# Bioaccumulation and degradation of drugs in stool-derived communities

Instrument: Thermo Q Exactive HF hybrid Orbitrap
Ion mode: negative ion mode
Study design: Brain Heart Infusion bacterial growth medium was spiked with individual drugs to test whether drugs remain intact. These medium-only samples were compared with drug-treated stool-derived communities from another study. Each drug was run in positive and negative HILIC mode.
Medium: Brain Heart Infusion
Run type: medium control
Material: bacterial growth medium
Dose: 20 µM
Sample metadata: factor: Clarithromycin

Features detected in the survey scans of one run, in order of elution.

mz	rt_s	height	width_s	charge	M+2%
388.225	33	1.8e5	3	-	-
302.140	33	1.5e5	5	-	-
123.056	33	1.5e5	2	-	-
272.134	33	1.4e5	5	-	-
385.123	33	1.3e5	3	-	-
238.108	33	1.2e6	6	1	-
283.130	33	3.7e5	6	-	-
188.897	33	3.5e5	2	-	-
297.145	33	2.3e5	5	-	-
329.233	33	2.2e5	4	-	-
396.214	33	2.1e5	4	-	-
203.128	33	1.9e5	2	-	-
182.045	33	1.9e5	3	-	-
139.006	33	1.8e5	3	-	-
157.067	33	1.6e5	3	-	-
111.044	33	1.4e5	2	-	-
202.929	33	1.4e5	3	-	-
167.931	33	1.4e5	3	-	-
466.160	33	1.3e5	2	-	-
126.019	33	6.5e5	2	-	-
242.013	33	5.5e5	4	-	-
173.081	33	5.3e5	5	-	-
124.040	33	3.8e5	5	-	-
309.146	33	2.7e5	4	-	-
340.224	33	2.3e5	5	-	-
299.198	33	2.2e5	5	-	-
252.948	33	2.1e5	6	-	-
396.250	33	1.8e5	3	-	-
190.894	33	1.7e5	2	-	-
242.103	33	1.4e5	11	-	-
355.092	33	1.3e5	3	-	-
319.166	33	1.2e5	10	-	-
330.135	34	5.3e5	2	-	-
143.071	34	2.3e5	6	-	-
94.029	34	1.3e5	5	-	-
95.024	34	8.8e5	4	-	-
285.182	34	7.7e5	4	1	-
250.109	34	5.3e5	3	1	-
355.128	34	2.7e5	4	-	-
71.013	34	2.5e5	5	-	-
241.156	34	2.2e5	7	-	-
437.291	34	1.8e5	3	-	-
258.098	34	1.5e5	5	-	-
421.187	34	1.4e5	4	-	-
188.986	34	1.4e5	6	-	-
244.975	34	1.4e5	2	-	-
223.109	34	1.4e5	8	-	-
211.108	34	1.3e5	9	-	-
271.130	35	8.4e5	7	-	-
153.030	35	6.9e5	3	-	-
167.034	35	6.7e5	4	-	-
275.140	35	6.1e5	2	-	-
205.073	35	4.5e5	4	-	-
321.146	35	3.1e5	2	-	-
299.919	35	3.1e5	10	-	-
451.293	35	2.4e5	7	-	-
309.125	35	2.2e5	3	-	-
535.256	35	1.9e5	2	-	-
329.172	35	1.8e5	5	-	-
315.099	35	1.7e5	11	-	-
109.040	35	1.7e5	6	-	-
385.159	35	1.5e5	4	-	-
179.046	35	1.4e5	6	-	-
182.009	35	6.4e5	5	-	-
197.045	35	6.4e5	7	-	-
185.042	35	3.2e5	4	-	-
249.008	35	1.7e5	2	-	-
124.991	35	1.4e5	6	-	-
216.980	36	6.3e5	4	-	-
273.088	36	3.3e5	7	-	-
207.051	36	3.1e5	4	-	-
257.984	36	2.7e5	3	-	-
143.051	36	2.3e5	3	-	-
264.019	36	2.2e5	8	-	-
208.061	36	2.1e5	5	-	-
245.093	36	1.7e5	4	-	-
71.049	36	1.6e5	3	-	-
206.951	36	1.4e5	4	-	-
271.167	36	9.4e5	6	1	-
255.129	36	8.8e5	4	-	-
199.978	36	2.5e5	4	-	-
123.019	36	2.3e5	3	-	-
250.942	36	2.1e5	3	-	-
170.870	36	2.0e5	3	-	-
147.044	36	2.0e5	5	-	-
227.092	36	1.6e5	3	-	-
295.130	36	1.3e5	6	-	-
260.970	36	1.2e6	3	-	-
142.032	36	1.1e6	4	-	-
229.033	36	8.8e5	3	-	-
257.114	36	8.2e5	5	1	-
323.098	36	7.1e5	2	-	-
159.066	36	5.4e5	4	-	-
230.082	36	5.1e5	7	-	-
295.086	36	4.6e5	3	-	-
174.059	36	3.6e5	7	-	-
279.108	36	3.3e5	3	-	-
244.029	36	2.9e5	3	-	-
377.018	36	2.9e5	2	-	-
128.071	36	2.8e5	7	-	-
249.153	36	2.7e5	5	-	-
108.045	36	2.7e5	5	-	-
333.028	36	2.7e5	3	-	-
301.974	36	2.7e5	3	-	-
199.072	36	2.4e5	3	-	-
358.166	36	2.4e5	4	-	-
180.030	36	2.4e5	8	-	-
184.043	36	2.2e5	6	-	-
274.093	36	2.2e5	5	-	-
334.151	36	2.0e5	3	-	-
297.082	36	1.9e5	2	-	-
278.103	36	1.8e5	7	-	-
345.080	36	1.8e5	2	-	-
224.056	36	1.7e5	7	-	-
197.022	36	1.6e5	3	-	-
289.974	36	1.6e5	2	-	-
289.156	36	1.5e5	8	-	-
290.161	36	1.5e5	3	-	-
261.124	36	1.5e5	4	-	-
205.009	36	1.5e5	20	-	-
278.140	36	1.4e5	8	-	-
217.071	36	1.4e5	7	-	-
301.091	36	1.4e5	2	-	-
112.980	36	1.3e5	17	-	-
187.061	36	1.3e5	6	-	-
269.006	36	1.2e5	8	-	-
186.023	37	1.3e6	4	-	-
128.034	37	1.2e6	39	-	-
220.098	37	7.1e5	6	1	-
78.985	37	5.6e5	3	-	-
228.033	37	5.2e5	8	-	-
180.981	37	4.5e5	9	-	-
317.172	37	3.6e5	5	-	-
198.077	37	3.3e5	6	-	-
262.109	37	3.3e5	6	-	-
212.038	37	2.6e5	5	-	-
209.082	37	1.7e5	8	-	-
303.138	37	1.5e5	4	-	-
331.178	37	1.4e5	6	-	-
257.151	37	1.2e6	7	1	-
303.156	37	3.9e5	6	-	-
171.027	37	3.8e5	3	-	-
206.997	37	3.1e5	5	-	-
245.096	37	2.6e5	4	-	-
185.962	37	2.4e5	3	-	-
283.166	37	2.4e5	8	-	-
241.029	37	2.1e5	5	-	-
240.086	37	2.0e5	6	-	-
131.090	37	1.5e5	9	-	-
175.097	37	1.3e5	5	-	-
202.964	38	5.5e5	3	-	-
339.156	38	2.5e5	6	-	-
286.091	38	1.9e5	5	-	-
125.024	38	4.5e5	5	-	-
371.143	38	1.6e5	8	-	-
111.957	38	1.5e5	7	-	-
236.830	38	1.3e5	5	-	-
139.051	39	8.4e5	5	-	-
445.194	39	1.9e5	3	-	-
324.990	39	1.7e5	3	-	-
197.889	39	1.6e5	5	-	-
293.097	39	1.6e5	6	-	-
144.045	39	7.6e5	5	-	-
185.865	39	1.9e5	7	-	-
404.105	39	1.8e5	8	-	-
318.028	39	1.8e5	5	-	-
334.162	39	5.8e5	4	-	-
263.850	39	4.4e5	5	-	-
235.093	39	3.8e5	3	-	-
411.131	39	3.6e5	6	-	-
178.965	39	3.1e5	3	-	-
349.137	39	2.5e5	4	-	-
257.076	39	2.2e5	3	-	-
394.141	39	2.1e5	4	-	-
322.104	39	1.8e5	4	-	-
366.134	39	1.3e5	2	-	-
348.135	39	1.3e5	2	-	-
320.146	40	1.4e6	4	-	-
366.152	40	3.6e5	7	1	-
352.009	40	3.1e5	3	-	-
143.864	40	2.0e5	8	-	-
265.847	40	1.7e5	5	-	-
334.126	40	1.6e5	4	-	-
204.932	40	1.4e5	5	-	-
103.919	40	2.4e5	3	-	-
131.034	41	1.1e6	3	-	-
195.935	41	5.4e5	5	-	-
163.928	41	1.9e5	5	-	-
139.039	41	1.8e5	7	-	-
129.975	41	1.4e5	6	-	-
168.886	41	1.1e6	6	-	-
145.050	41	8.6e5	3	-	-
212.884	41	6.6e5	6	-	-
224.909	41	6.3e5	5	-	-
306.131	41	4.5e5	7	-	-
122.893	41	4.0e5	5	-	-
186.897	41	3.8e5	5	-	-
141.867	41	3.4e5	8	-	-
255.822	41	3.4e5	7	-	-
191.855	41	3.1e5	6	-	-
257.819	41	3.1e5	7	-	-
245.895	41	3.1e5	5	-	-
141.055	41	2.6e5	3	-	-
195.953	41	2.5e5	5	-	-
364.173	41	1.7e5	5	-	-
128.959	41	1.6e5	16	-	-
124.040	41	1.2e6	5	1	-
248.922	41	1.2e6	6	-	-
114.055	41	9.5e5	9	-	-
290.869	41	6.8e5	5	-	-
207.918	41	6.0e5	5	-	-
170.884	41	3.6e5	5	-	-
204.070	41	3.1e5	7	-	-
240.902	41	2.8e5	5	-	-
292.896	41	2.6e5	4	-	-
216.124	41	2.1e5	9	-	-
184.007	41	1.9e5	10	-	-
308.967	41	1.7e5	4	-	-
208.856	41	1.7e5	7	-	-
368.146	41	1.6e5	6	-	-
60.474	41	1.5e5	5	-	-
304.013	41	1.3e5	4	-	-
259.816	41	1.2e5	4	-	-
239.904	42	1.1e6	5	-	-
149.027	42	9.4e5	7	-	-
102.985	42	5.0e5	4	-	-
264.088	42	4.7e5	5	-	-
320.110	42	4.6e5	6	-	-
213.916	42	2.6e5	5	-	-
351.918	42	1.9e5	5	-	-
140.071	42	1.6e5	8	-	-
249.922	42	1.5e5	5	-	-
419.215	42	1.5e5	4	-	-
388.136	42	3.0e5	5	-	-
349.116	42	2.9e5	5	-	-
162.939	42	2.7e5	5	-	-
121.076	42	2.2e5	3	-	-
60.475	42	1.4e5	5	-	-
231.943	42	1.4e5	5	-	-
224.827	42	1.3e5	5	-	-
376.192	42	1.3e5	5	-	-
124.890	42	1.3e5	5	-	-
239.067	43	1.0e6	2	-	-
265.104	43	7.2e5	6	-	-
337.993	43	4.3e5	4	-	-
232.028	43	3.9e5	6	-	-
272.093	43	3.1e5	12	-	-
316.102	43	1.5e5	8	-	-
149.912	43	1.4e5	4	-	-
221.077	43	3.0e5	5	-	-
278.068	43	2.1e5	5	-	-
590.248	43	1.8e5	5	-	-
63.992	43	1.7e5	5	-	-
241.966	43	1.6e5	2	-	-
362.157	43	1.5e5	5	-	-
241.827	43	1.5e5	2	-	-
375.189	44	6.7e5	7	-	-
168.041	44	4.4e5	3	-	-
269.078	44	3.1e5	5	-	-
153.019	44	2.6e5	4	-	-
126.055	44	2.2e5	6	-	-
290.009	44	2.1e5	4	-	-
172.007	44	2.0e5	10	-	-
197.808	44	1.4e5	8	-	-
207.062	44	1.3e5	2	-	-
187.042	44	1.2e6	2	-	-
188.949	44	1.1e6	3	-	-
128.017	44	7.6e5	5	-	-
190.050	44	6.4e5	5	-	-
157.011	44	4.2e5	3	-	-
179.001	44	2.3e5	5	-	-
255.062	44	1.9e5	4	-	-
102.055	44	1.8e5	4	-	-
100.076	44	1.6e5	2	-	-
256.065	44	1.5e5	5	-	-
197.093	44	1.5e5	8	-	-
87.008	44	5.5e5	10	-	-
209.066	44	5.2e5	3	-	-
320.074	44	3.1e5	4	-	-
131.054	44	2.9e5	3	-	-
144.959	44	2.8e5	3	-	-
186.045	44	2.6e5	3	-	-
405.200	44	2.4e5	5	-	-
243.060	44	2.1e5	5	-	-
111.008	44	2.0e5	4	-	-
232.975	44	1.8e5	2	-	-
417.200	44	1.6e5	5	-	-
352.119	44	1.5e5	8	-	-
349.902	44	1.5e5	2	-	-
278.124	44	1.5e5	2	-	-
223.082	44	1.4e5	3	-	-
216.056	45	5.0e5	3	-	-
292.115	45	3.4e5	3	-	-
112.040	45	2.7e5	5	-	-
280.130	45	1.9e5	4	-	-
305.216	45	1.7e5	5	-	-
254.013	45	1.3e5	4	-	-
218.013	45	9.2e5	3	-	-
175.061	45	7.5e5	7	-	-
332.125	45	2.7e5	4	-	-
277.184	45	2.3e5	8	-	-
385.189	45	1.4e5	6	-	-
267.010	45	1.3e5	12	-	-
99.008	45	1.3e5	10	-	-
299.088	45	1.3e5	6	-	-
527.252	46	5.2e5	4	1	-
125.035	46	5.0e5	5	-	-
175.097	46	4.3e5	3	-	-
155.011	46	4.1e5	4	-	-
184.097	46	3.9e5	4	-	-
268.060	46	3.4e5	3	-	-
286.120	46	3.2e5	6	-	-
342.172	46	2.8e5	3	-	-
249.098	46	2.2e5	3	-	-
291.200	46	2.0e5	5	-	-
170.045	46	2.0e5	7	-	-
157.008	46	1.3e5	3	-	-
119.034	46	1.2e6	4	-	-
250.072	46	8.2e5	4	1	-
71.013	46	4.8e5	5	-	-
162.839	46	4.0e5	5	-	-
290.034	46	3.9e5	5	-	-
190.018	46	3.3e5	6	-	-
152.035	46	2.6e5	8	-	-
145.031	46	1.5e5	6	-	-
94.994	46	1.2e6	6	-	-
245.093	46	6.3e5	4	-	-
246.067	46	6.2e5	3	-	-
243.099	46	4.9e5	8	-	-
303.125	46	4.4e5	3	-	-
112.963	46	3.4e5	9	-	-
147.026	46	3.3e5	4	-	-
160.841	46	2.9e5	8	-	-
289.141	46	2.0e5	7	-	-
343.924	46	1.9e5	5	-	-
386.198	46	1.9e5	3	-	-
91.054	46	1.8e5	6	-	-
87.044	47	8.3e5	2	-	-
268.102	47	2.0e5	4	-	-
368.219	47	1.3e5	12	-	-
250.108	47	1.0e6	4	-	-
216.930	47	3.9e5	3	-	-
411.103	47	3.8e5	4	-	-
230.960	47	3.0e5	2	-	-
173.056	47	2.2e5	2	-	-
134.864	47	1.6e5	9	-	-
253.002	48	1.4e6	3	1	-
138.055	48	3.5e5	13	-	-
111.008	48	1.4e5	5	-	-
222.937	48	1.4e5	5	-	-
385.141	48	1.3e5	2	-	-
153.041	48	6.8e5	3	-	-
208.061	48	4.2e5	6	-	-
496.283	48	3.6e5	3	-	-
283.007	48	3.4e5	5	-	-
237.041	48	3.3e5	5	-	-
317.125	48	3.3e5	3	-	-
195.077	48	2.8e5	3	-	-
358.168	48	2.6e5	4	-	-
303.084	48	2.5e5	7	-	-
308.955	48	2.4e5	5	-	-
345.921	48	2.3e5	5	-	-
293.055	48	2.1e5	5	-	-
274.093	48	2.1e5	5	-	-
227.140	48	2.0e5	9	-	-
157.014	48	2.0e5	5	-	-
179.034	48	2.0e5	8	-	-
229.083	48	1.9e5	6	-	-
348.170	48	1.9e5	3	-	-
310.952	48	1.6e5	3	-	-
289.121	48	1.5e5	12	-	-
434.198	48	1.4e5	2	-	-
439.224	48	1.4e5	2	-	-
239.104	48	1.3e5	5	-	-
257.006	48	1.3e5	15	-	-
319.039	48	1.3e5	9	-	-
213.022	48	1.3e5	6	-	-
309.101	49	1.2e6	4	1	-
82.953	49	1.1e6	5	-	-
219.059	49	8.7e5	4	1	32
389.154	49	7.4e5	4	1	-
232.119	49	6.2e5	2	-	-
201.088	49	5.9e5	5	-	-
156.030	49	5.4e5	2	-	-
324.010	49	4.6e5	4	1	-
84.950	49	3.7e5	8	-	-
297.075	49	3.7e5	3	-	-
366.166	49	3.4e5	3	-	-
233.013	49	3.1e5	4	-	-
467.097	49	2.9e5	3	-	-
171.029	49	2.9e5	5	-	-
214.072	49	2.5e5	4	-	-
370.016	49	2.5e5	5	1	-
246.078	49	2.5e5	6	-	-
441.168	49	2.3e5	3	-	-
113.008	49	2.3e5	3	-	-
491.251	49	2.2e5	4	-	-
245.049	49	2.1e5	3	-	-
193.053	49	2.1e5	5	-	-
363.145	49	2.1e5	2	-	-
